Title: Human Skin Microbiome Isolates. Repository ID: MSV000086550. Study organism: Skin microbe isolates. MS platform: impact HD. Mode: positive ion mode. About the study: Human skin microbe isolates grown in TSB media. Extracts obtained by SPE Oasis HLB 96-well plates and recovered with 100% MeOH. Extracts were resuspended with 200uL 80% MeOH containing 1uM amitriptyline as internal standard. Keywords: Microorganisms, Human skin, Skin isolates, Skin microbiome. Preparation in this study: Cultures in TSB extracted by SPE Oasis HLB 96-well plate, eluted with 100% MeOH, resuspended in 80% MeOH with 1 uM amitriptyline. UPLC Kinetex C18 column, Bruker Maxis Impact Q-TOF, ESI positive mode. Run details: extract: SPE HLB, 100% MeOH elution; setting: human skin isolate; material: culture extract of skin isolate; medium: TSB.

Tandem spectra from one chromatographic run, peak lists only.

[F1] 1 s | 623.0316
strong (>30%): 477.986 540.005 558.016 623.032
medium (5-30%): 289.933 331.945 351.952 393.964 413.971 415.967 455.983 457.980 475.990 541.008

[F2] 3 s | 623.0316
strong (>30%): 477.986 540.004 623.032
medium (5-30%): 289.932 331.944 351.952 393.964 413.971 415.967 455.983 457.978 475.989 541.005 558.016

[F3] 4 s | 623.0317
strong (>30%): 477.987 540.004 558.015 623.032
medium (5-30%): 289.931 331.945 351.952 393.964 413.971 415.966 455.983 457.979 475.990 541.007

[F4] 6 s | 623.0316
strong (>30%): 477.985 540.004 623.031
medium (5-30%): 289.930 331.944 351.951 393.964 413.971 415.965 455.984 457.979 475.989 541.008 558.015

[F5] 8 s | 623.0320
strong (>30%): 477.985 540.004 623.032
medium (5-30%): 289.931 331.944 351.953 393.964 413.971 415.967 455.983 457.978 475.990 541.006 558.015

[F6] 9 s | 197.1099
strong (>30%): 98.031 124.086 154.051 197.110
medium (5-30%): 70.031 72.047 125.089 126.051 130.979 137.048 153.042 156.946 169.112 180.082

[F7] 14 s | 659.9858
strong (>30%): 191.058 219.066
medium (5-30%): 158.942 191.020 192.061 207.032 216.906 226.936 232.883 235.041 242.910 317.011 327.041 365.096

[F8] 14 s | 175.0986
strong (>30%): 70.032 130.073
medium (5-30%): 116.044 118.059 132.030 158.071 175.095
weak (<5%): 84.052 173.144

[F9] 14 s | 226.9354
strong (>30%): 125.045 154.051 209.111
medium (5-30%): 70.032 84.050 98.031 112.049 126.049 141.078 153.043 169.076 181.113 210.114 211.125

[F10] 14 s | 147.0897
strong (>30%): 84.050
medium (5-30%): 84.013 86.030 133.025
weak (<5%): 82.033

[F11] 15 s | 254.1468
strong (>30%): 167.097 195.094
medium (5-30%): 98.031 125.045 194.110 196.098 254.147
weak (<5%): 70.032 122.070 154.051 166.113 168.100

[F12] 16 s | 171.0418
strong (>30%): 134.035
medium (5-30%): 106.037 124.050 135.039 152.048
weak (<5%): 79.022 94.035 96.051 123.042 153.051 171.042

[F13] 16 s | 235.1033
strong (>30%): 110.044 235.104
medium (5-30%): 82.021 83.029 93.015 154.051 162.081 166.040 207.107 217.092
weak (<5%): 70.032 111.047 121.013 149.048

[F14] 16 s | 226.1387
strong (>30%): 125.045 154.051 209.111
medium (5-30%): 70.032 84.050 98.031 112.049 141.078 153.043 181.114 210.115 226.139
weak (<5%): 126.049 136.087

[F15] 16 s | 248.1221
strong (>30%): 110.044 178.113
medium (5-30%): 70.032 83.029 84.050 86.065 93.015 118.060 125.046 166.041 181.078 182.079 223.140 246.108

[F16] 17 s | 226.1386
strong (>30%): 125.045 154.051 209.111
medium (5-30%): 70.032 84.049 98.031 112.049 153.043 181.114 210.114 226.138
weak (<5%): 126.049 136.088 211.125

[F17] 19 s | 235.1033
strong (>30%): 110.044 235.103
medium (5-30%): 82.021 83.029 93.015 146.037 162.081 207.106 217.091
weak (<5%): 70.032 111.047 121.013 154.051 166.040

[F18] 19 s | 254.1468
strong (>30%): 167.097 195.094
medium (5-30%): 98.031 125.045 194.110 196.097 254.147
weak (<5%): 70.032 122.070 154.051 166.112 168.101

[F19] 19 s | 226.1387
strong (>30%): 125.045 154.051 209.111
medium (5-30%): 70.032 84.049 112.048 141.078 153.043 169.076 181.114 210.114 226.138
weak (<5%): 126.050 127.061

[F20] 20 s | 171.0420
strong (>30%): 134.035
medium (5-30%): 106.037 124.050 135.039 152.048
weak (<5%): 79.022 94.035 123.042 153.051

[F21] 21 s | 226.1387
strong (>30%): 125.045 154.051 209.111
medium (5-30%): 70.032 84.050 112.048 153.043 181.114 210.114 226.138
weak (<5%): 98.031 126.049 136.088 155.055

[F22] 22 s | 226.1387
strong (>30%): 125.045 154.051 209.111
medium (5-30%): 70.032 84.050 112.048 126.049 153.043 181.114 210.114 226.139
weak (<5%): 98.031 136.088 155.054

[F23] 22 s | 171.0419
strong (>30%): 134.035
medium (5-30%): 70.031 106.037 124.049 130.039 135.040 146.037 152.048 169.076
weak (<5%): 77.006 96.052 110.044 123.042 155.039

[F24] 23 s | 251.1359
strong (>30%): 167.097 195.094
medium (5-30%): 98.031 110.044 125.045 166.112 178.114 194.110
weak (<5%): 70.032 122.070 136.037 196.097 220.091 251.136

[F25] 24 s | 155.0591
strong (>30%): 70.032 82.034 127.061 155.059
medium (5-30%): 85.008 98.031 99.063 110.032 123.029 124.038
weak (<5%): 83.041 125.045 136.051 153.044

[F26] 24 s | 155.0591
strong (>30%): 70.032 82.034 127.061 155.059
medium (5-30%): 85.009 98.030 99.063 123.029 124.038 125.044 153.044
weak (<5%): 83.039 95.030 130.039

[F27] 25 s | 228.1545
strong (>30%): 84.050 99.063 112.048 125.045 127.061 138.104 183.129 209.111 211.127
medium (5-30%): 70.032 85.009 113.007 154.051 156.067

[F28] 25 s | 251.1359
strong (>30%): 167.097 195.094
medium (5-30%): 98.031 110.044 125.045 178.114 194.110
weak (<5%): 70.032 122.070 154.051 196.097 251.135

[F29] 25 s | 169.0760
strong (>30%): 70.032 104.029 121.058 169.076
medium (5-30%): 72.011 92.028 96.052 98.031 103.025 120.054 124.050 134.035 141.079 152.047

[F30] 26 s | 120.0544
strong (>30%): 77.006 91.024 103.026
medium (5-30%): 95.020 102.017 104.028 105.016 118.038 120.055
weak (<5%): 65.005 78.009 81.002 92.027 93.039

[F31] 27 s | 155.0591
strong (>30%): 70.032 82.034 127.061 155.059
medium (5-30%): 80.019 85.008 95.030 98.032 99.062 107.033 108.039 123.028 124.037 130.040

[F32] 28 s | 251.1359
strong (>30%): 110.044 195.094
medium (5-30%): 98.031 125.045 167.097 178.114 251.136
weak (<5%): 70.032 82.021 93.015 136.038 166.040 194.110 223.138

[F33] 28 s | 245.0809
strong (>30%): 125.045 181.077
medium (5-30%): 153.080 182.080
weak (<5%): 70.032 84.013 126.049 153.043

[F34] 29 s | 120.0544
strong (>30%): 77.006 91.024 103.026
medium (5-30%): 65.005 95.020 102.017 104.029 105.017 118.038 120.054
weak (<5%): 81.002 93.041 96.023 117.029

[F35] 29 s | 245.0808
strong (>30%): 125.045 181.077
medium (5-30%): 84.013 153.080 182.081
weak (<5%): 70.032 84.049 126.048 153.043 245.083

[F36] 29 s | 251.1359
strong (>30%): 110.044 167.097 195.094
medium (5-30%): 98.031 120.054 125.045 136.038 166.039 178.113 194.109 223.139 251.135
weak (<5%): 82.021 83.029

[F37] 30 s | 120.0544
strong (>30%): 77.006 91.024 103.026
medium (5-30%): 95.020 102.018 104.029 105.017 118.039 120.054
weak (<5%): 65.006 78.012 81.003 92.027 93.040

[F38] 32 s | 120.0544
strong (>30%): 91.024 103.026
medium (5-30%): 77.006 95.020 102.017 104.029 105.016 118.039 120.055
weak (<5%): 78.009 81.004 92.028 93.040

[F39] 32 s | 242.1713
strong (>30%): 84.050 113.080 125.045 141.078 152.121 181.077 197.146 225.143
medium (5-30%): 85.008 86.065 112.048 113.007 169.075 170.084

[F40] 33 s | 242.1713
strong (>30%): 84.050 113.080 125.045 141.078 152.121 181.077 197.146 225.143
medium (5-30%): 85.009 86.065 112.048 113.007 169.076 170.084

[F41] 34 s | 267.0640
strong (>30%): 120.054
medium (5-30%): 100.047 103.026 107.021 110.044 121.058 130.977 136.038 166.064 176.035 183.129 203.061 211.127 267.063

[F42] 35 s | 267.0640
strong (>30%): 120.054 183.130 211.127
medium (5-30%): 100.047 107.021 110.042 130.976 136.039 136.048 148.990 166.065 176.035 203.061 267.064

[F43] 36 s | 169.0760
strong (>30%): 70.032 98.031 169.076
medium (5-30%): 72.011 96.051 103.025 104.030 120.054 121.058 124.049 130.040 134.035 141.078 152.047

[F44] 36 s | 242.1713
strong (>30%): 84.050 113.080 141.078 152.120 181.077 197.146 225.143
medium (5-30%): 85.008 86.066 112.048 113.007 169.076 170.084 242.171

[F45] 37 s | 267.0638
strong (>30%): 183.130 211.127
medium (5-30%): 84.049 98.031 105.042 110.043 120.055 125.046 130.977 136.038 138.103 141.078 148.989 166.102

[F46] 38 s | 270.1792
strong (>30%): 183.130 211.127
medium (5-30%): 98.031 105.042 113.080 138.104 141.078 166.102 184.133 212.130 253.151 270.179
weak (<5%): 70.032 86.065

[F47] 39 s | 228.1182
strong (>30%): 113.080 141.078
medium (5-30%): 70.032 84.050 85.008 86.066 96.051 113.007 120.055 142.081 159.070 169.076 181.078 211.091

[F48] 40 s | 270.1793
strong (>30%): 183.129 211.127
medium (5-30%): 98.031 105.041 113.080 138.104 141.078 166.101 184.133 212.130 270.179
weak (<5%): 70.032 86.066 253.152

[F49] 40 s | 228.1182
strong (>30%): 113.080 141.078
medium (5-30%): 70.032 84.050 85.009 86.066 96.051 113.007 142.081 159.069 169.076 181.077 211.090
weak (<5%): 125.045

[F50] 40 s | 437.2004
strong (>30%): 136.051 156.055 203.084
medium (5-30%): 70.032 110.044 115.060 127.061 141.078 155.059 169.112 204.087 207.095 212.122 269.147

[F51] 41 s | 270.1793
strong (>30%): 183.130 211.127
medium (5-30%): 86.065 98.031 105.042 113.080 138.103 141.078 166.101 184.133 212.130 253.150 270.179
weak (<5%): 70.032

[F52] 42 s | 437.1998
strong (>30%): 136.051 203.085
medium (5-30%): 70.032 110.044 115.060 127.061 137.055 155.059 156.054 201.105 204.088 207.095 212.122 269.148

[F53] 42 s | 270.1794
strong (>30%): 183.129 211.127
medium (5-30%): 86.066 98.031 105.042 110.033 113.080 138.103 141.078 166.102 184.133 212.130 253.151 270.179

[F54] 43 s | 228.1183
strong (>30%): 113.080 141.079
medium (5-30%): 70.032 84.050 85.009 86.066 96.051 113.008 142.081 169.076 211.090
weak (<5%): 110.044 124.050 143.051

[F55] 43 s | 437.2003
strong (>30%): 110.043 136.051 156.055 203.085
medium (5-30%): 70.032 115.060 127.061 137.054 155.059 169.113 204.087 207.095 212.122 269.147

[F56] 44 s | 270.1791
strong (>30%): 183.129 211.127
medium (5-30%): 98.031 113.080 138.104 141.078 166.101 212.130 270.179
weak (<5%): 86.066 105.042 110.034 184.133 253.151

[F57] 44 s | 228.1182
strong (>30%): 113.080 141.078
medium (5-30%): 70.032 84.049 85.009 86.066 96.052 113.007 169.076 211.090
weak (<5%): 114.084 124.051 142.081 143.049

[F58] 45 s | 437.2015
strong (>30%): 110.044 136.051 156.055 203.085 437.208
medium (5-30%): 70.032 86.066 115.059 127.061 155.059 207.095 212.122 230.098 269.148

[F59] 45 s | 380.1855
strong (>30%): 110.044 156.054
medium (5-30%): 84.013 86.065 129.077 136.052 157.056 197.110 380.184
weak (<5%): 70.032 111.046 120.055 129.040 269.148

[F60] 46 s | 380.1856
strong (>30%): 110.044 156.055
medium (5-30%): 86.066 129.078 136.051 157.057 197.110 380.185
weak (<5%): 84.013 84.049 95.031 111.047 120.054 129.039

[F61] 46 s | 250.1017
strong (>30%): 70.032 84.050 110.043 120.055 130.041 146.038 195.093
medium (5-30%): 118.038 125.045 136.052 147.041 158.037 159.040 178.112

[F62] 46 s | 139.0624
strong (>30%): 107.033 108.040 109.048 121.050
medium (5-30%): 80.017 93.016 94.035 95.030 96.038 111.028 122.051 139.062
weak (<5%): 81.012 120.043

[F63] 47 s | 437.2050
strong (>30%): 110.044 156.054
medium (5-30%): 70.032 86.065 127.061 136.051 155.059 169.112 203.084 211.090 212.122 230.098 269.149 437.209

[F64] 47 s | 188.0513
strong (>30%): 115.027 118.039 143.049 146.037
medium (5-30%): 91.024 116.033 117.032 119.042 142.041 144.056 170.039
weak (<5%): 103.025 128.024 145.059

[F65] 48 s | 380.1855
strong (>30%): 110.044 156.054
medium (5-30%): 86.065 129.077 136.051 157.057 197.110 380.184
weak (<5%): 84.013 95.031 111.048 120.054 129.041 269.148

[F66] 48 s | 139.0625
strong (>30%): 107.033 108.040 109.048 121.050
medium (5-30%): 94.036 95.031 96.039 110.056 111.028 120.042 122.053 139.062
weak (<5%): 81.013 93.016

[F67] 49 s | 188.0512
strong (>30%): 115.027 118.039 143.049
medium (5-30%): 91.024 116.033 117.031 119.042 142.041 144.056 146.037 170.039
weak (<5%): 127.029 128.025 155.038

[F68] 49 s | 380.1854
strong (>30%): 110.044 156.054
medium (5-30%): 84.013 86.065 111.047 129.077 136.051 157.057 197.111 269.146 380.185
weak (<5%): 120.054 129.042 235.140

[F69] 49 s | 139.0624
strong (>30%): 107.032 108.040 109.048 121.050
medium (5-30%): 80.017 94.035 95.031 96.038 111.027 122.053 139.063
weak (<5%): 93.015 110.052 115.027

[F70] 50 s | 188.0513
strong (>30%): 115.027 118.038 143.049
medium (5-30%): 91.024 116.033 117.031 119.041 142.041 144.056 146.037 170.039
weak (<5%): 128.025 147.039 155.038

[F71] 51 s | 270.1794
strong (>30%): 183.130 211.127
medium (5-30%): 98.031 113.080 138.104 141.079 166.102 184.133 212.130 253.151 270.179
weak (<5%): 86.066 110.033 182.145

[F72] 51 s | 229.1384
strong (>30%): 70.032 85.008 86.066 113.080 116.044 141.078
medium (5-30%): 84.013 84.049 96.051 113.007 129.077 142.081 169.077 211.091

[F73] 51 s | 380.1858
strong (>30%): 110.044 156.054
medium (5-30%): 86.066 111.047 157.057 197.111 380.185
weak (<5%): 84.014 95.030 129.041 129.077 136.052 188.052 269.148

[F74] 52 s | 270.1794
strong (>30%): 183.130 211.127
medium (5-30%): 98.031 113.080 138.104 141.078 166.101 184.133 212.130 253.151 270.179
weak (<5%): 86.065 110.033 182.145

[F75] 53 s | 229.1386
strong (>30%): 70.032 84.050 85.008 86.065 113.080 116.044 141.078
medium (5-30%): 72.048 84.013 96.052 113.007 129.077 142.081 211.090

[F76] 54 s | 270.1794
strong (>30%): 183.130 211.127
medium (5-30%): 98.031 113.080 138.104 141.078 166.101 184.133 212.130 253.152 270.179
weak (<5%): 86.065 110.033 210.143

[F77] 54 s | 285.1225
strong (>30%): 110.044 120.054 212.101
medium (5-30%): 70.031 82.021 83.029 130.040 166.039 257.125 268.094 285.122
weak (<5%): 93.015 195.073 224.101

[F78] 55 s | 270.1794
strong (>30%): 183.130 211.127
medium (5-30%): 98.031 113.080 138.104 141.079 166.102 184.133 212.130 270.179
weak (<5%): 86.066 110.033 182.145 253.151

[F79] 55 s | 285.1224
strong (>30%): 110.044 120.055 212.101
medium (5-30%): 70.031 82.021 83.029 93.015 111.046 166.040 257.125 268.095 285.123
weak (<5%): 130.040 213.104

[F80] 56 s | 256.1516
strong (>30%): 70.032 127.061 129.077 130.061 147.090 183.130 244.151
medium (5-30%): 84.049 86.066 155.059 195.094 209.112 226.139 245.154

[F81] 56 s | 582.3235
strong (>30%): 129.077 215.122 582.322
medium (5-30%): 84.050 130.080 216.126 240.083 240.119 343.225 351.158 368.182 465.241
weak (<5%): 129.041 212.122

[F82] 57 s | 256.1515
strong (>30%): 70.032 84.050 127.061 129.077 130.061 147.089 155.059 183.130 244.151
medium (5-30%): 86.065 195.094 209.112 226.138 245.152

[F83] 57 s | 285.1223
strong (>30%): 110.044 120.054 212.101
medium (5-30%): 70.031 82.021 83.029 93.015 111.046 166.039 257.125 268.095 285.122
weak (<5%): 130.040 213.105

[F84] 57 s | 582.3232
strong (>30%): 129.077 215.122 582.323
medium (5-30%): 84.049 129.041 130.080 212.124 216.126 240.120 343.225 351.158 368.185 465.241
weak (<5%): 240.084

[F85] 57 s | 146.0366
strong (>30%): 91.024 115.027 117.031 118.038 143.049 144.056
medium (5-30%): 89.008 90.016 113.002 116.033 119.042
weak (<5%): 65.005 92.027 128.025

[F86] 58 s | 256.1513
strong (>30%): 70.032 84.049 127.061 129.077 130.061 147.090 155.059 183.129 244.151
medium (5-30%): 86.066 195.095 209.110 226.139 245.154

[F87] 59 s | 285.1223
strong (>30%): 110.044 120.054 212.101
medium (5-30%): 70.031 82.022 83.029 127.061 166.040 257.124 268.094 285.123
weak (<5%): 111.046 130.039 213.105

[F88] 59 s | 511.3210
strong (>30%): 127.061 155.059 244.151
medium (5-30%): 70.032 129.077 130.061 147.090 156.062 226.139 245.153 511.320
weak (<5%): 240.156 250.139 285.121

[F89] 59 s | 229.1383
strong (>30%): 70.031 86.066 113.080 116.044 141.078
medium (5-30%): 84.013 84.049 85.009 96.051 113.007 129.077 142.082 169.076 211.090

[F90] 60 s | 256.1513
strong (>30%): 70.032 84.050 127.061 129.077 130.061 147.090 155.059 183.129 244.150
medium (5-30%): 86.065 195.094 211.126 226.139 245.154

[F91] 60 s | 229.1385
strong (>30%): 70.032 85.009 86.066 113.080 116.044 141.079
medium (5-30%): 72.048 84.013 84.049 96.052 113.007 142.083 169.076 211.091
